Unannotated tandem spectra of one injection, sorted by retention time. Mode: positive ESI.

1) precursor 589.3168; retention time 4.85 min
strong (>30%): 464.218 465.225 466.233
medium (5-30%): 299.140 343.166 346.191 348.208 392.199 405.206 406.212 421.237 422.243 447.213 467.239

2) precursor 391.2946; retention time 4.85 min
strong (>30%): 107.086 145.103 147.118 173.133 213.166 355.262
medium (5-30%): 105.071 119.086 133.102 159.118 161.132 175.147 337.252 356.266

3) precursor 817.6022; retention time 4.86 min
strong (>30%): 355.265 356.272 373.274
medium (5-30%): 337.252 374.278
weak (<5%): 391.285 622.023

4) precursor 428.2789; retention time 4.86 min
strong (>30%): 355.263
medium (5-30%): 159.115 255.213 275.004 301.220 304.214 337.264 356.264 373.278 385.192

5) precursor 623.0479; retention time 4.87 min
strong (>30%): 477.991 540.006 558.018
medium (5-30%): 331.957 393.972 395.965 413.976 415.971 455.988 457.980 475.996 541.007
weak (<5%): 351.963 478.986

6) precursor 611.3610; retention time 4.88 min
strong (>30%): 180.103
medium (5-30%): 181.106 301.158 303.175 400.684 448.226 454.170 468.270 486.266 487.701 567.240
weak (<5%): 182.082 466.233 527.205

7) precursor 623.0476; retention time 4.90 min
strong (>30%): 477.991 540.007 558.016
medium (5-30%): 331.954 351.961 353.957 393.970 395.969 413.977 415.971 455.987 457.984 475.993 541.011

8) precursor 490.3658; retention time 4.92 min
strong (>30%): 273.222 383.293 412.321 430.332
medium (5-30%): 121.065 161.097 161.133 165.093 255.212 274.229 384.296 413.325 431.335 472.342

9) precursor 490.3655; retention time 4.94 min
strong (>30%): 273.223 383.295 412.323 430.332
medium (5-30%): 121.064 161.133 165.092 255.213 274.230 384.298 395.296 413.322 431.334 472.346

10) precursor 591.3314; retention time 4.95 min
strong (>30%): 343.164 344.169 413.232 493.195 511.202
medium (5-30%): 395.225 414.243 431.246 464.221 465.226 466.239 512.213 529.218 591.323

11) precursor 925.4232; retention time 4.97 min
strong (>30%): 116.071
medium (5-30%): 70.067 86.097 117.076 229.156 237.127 265.118 644.011 921.998
weak (<5%): 129.098 137.077 187.147 291.176 890.373

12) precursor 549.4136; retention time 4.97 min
strong (>30%): 114.105 136.922 172.944 175.120 355.264 393.215 396.093 411.224 412.223 491.178 496.351 530.249 531.388 547.352

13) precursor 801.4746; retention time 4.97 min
strong (>30%): 303.171 374.210 511.294 512.296
medium (5-30%): 148.113 180.104 209.130 291.172 304.175 387.217 388.220 499.291 513.297 676.370

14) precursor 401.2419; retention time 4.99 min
strong (>30%): 166.087 180.103 387.212
medium (5-30%): 108.082 124.076 126.097 148.113 167.093 181.109 254.155 276.146 303.171 374.208 386.210

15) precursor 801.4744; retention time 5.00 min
strong (>30%): 303.171 499.288 511.293
medium (5-30%): 148.113 180.105 209.127 291.175 304.172 374.213 387.218 500.297 512.293 513.298 676.372

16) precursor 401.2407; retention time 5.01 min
strong (>30%): 166.086 180.103 387.216
medium (5-30%): 121.087 126.093 167.094 168.102 181.106 188.918 254.157 276.147 303.171 374.207 388.224

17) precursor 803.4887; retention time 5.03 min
strong (>30%): 180.103 303.171 499.294 511.292 512.296 513.305
medium (5-30%): 148.110 209.130 291.172 304.174 305.184 374.210 387.217 501.303

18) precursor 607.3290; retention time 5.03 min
strong (>30%): 166.087 180.102 291.174 303.172
medium (5-30%): 148.077 168.101 273.160 275.173 287.142 293.186 301.156 304.186 305.154 319.163

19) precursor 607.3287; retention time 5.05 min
strong (>30%): 166.087 180.102
medium (5-30%): 148.077 167.090 168.104 181.107 273.161 287.143 291.172 293.184 303.171 305.155 315.050 482.233

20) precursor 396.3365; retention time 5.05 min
strong (>30%): 98.096 131.086 143.088 157.103 311.198 371.181

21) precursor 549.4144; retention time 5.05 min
strong (>30%): 99.988 158.092 175.120 199.985 413.239 423.320 447.246 448.249 493.193 496.355 497.358 505.290 523.292 527.181

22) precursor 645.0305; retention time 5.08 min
strong (>30%): 180.101 505.191 615.320 617.324 618.316 642.292

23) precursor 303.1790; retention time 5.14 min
strong (>30%): 112.076 123.046 124.077 215.119 243.151
medium (5-30%): 180.101 187.124 199.089 200.135 213.101 214.110 215.157 227.128 228.128

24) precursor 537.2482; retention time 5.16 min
strong (>30%): 162.112
medium (5-30%): 379.169 481.203
weak (<5%): 194.936 463.256 482.259

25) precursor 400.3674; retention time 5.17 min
strong (>30%): 398.343
medium (5-30%): 98.098

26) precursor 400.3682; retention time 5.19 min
strong (>30%): 398.340
medium (5-30%): 98.098 99.098 115.963 161.133 398.227
weak (<5%): 247.939

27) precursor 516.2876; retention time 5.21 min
strong (>30%): 162.113
medium (5-30%): 103.039 142.940 163.117 313.162 457.205
weak (<5%): 355.169 356.171

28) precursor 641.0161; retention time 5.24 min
strong (>30%): 270.994 301.152 313.151 516.243 529.214 602.052

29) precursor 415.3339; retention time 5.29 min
strong (>30%): 114.092 161.133 255.212 273.224 398.343
medium (5-30%): 95.086 107.084 109.100 124.117 145.105 147.119 256.214 274.223 399.344

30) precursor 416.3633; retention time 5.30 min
strong (>30%): 161.134 255.211 273.222 398.343
medium (5-30%): 114.092 133.102 135.119 147.117 159.119 162.137 173.131 256.215 274.227 399.347

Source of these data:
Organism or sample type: Homo sapiens
Acquired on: maXis
Preparation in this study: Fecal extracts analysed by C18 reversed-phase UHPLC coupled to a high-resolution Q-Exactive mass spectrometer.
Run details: material: feces; clinical group: Crohn's disease
Dataset: IBD Severity Part 2 Human Samples
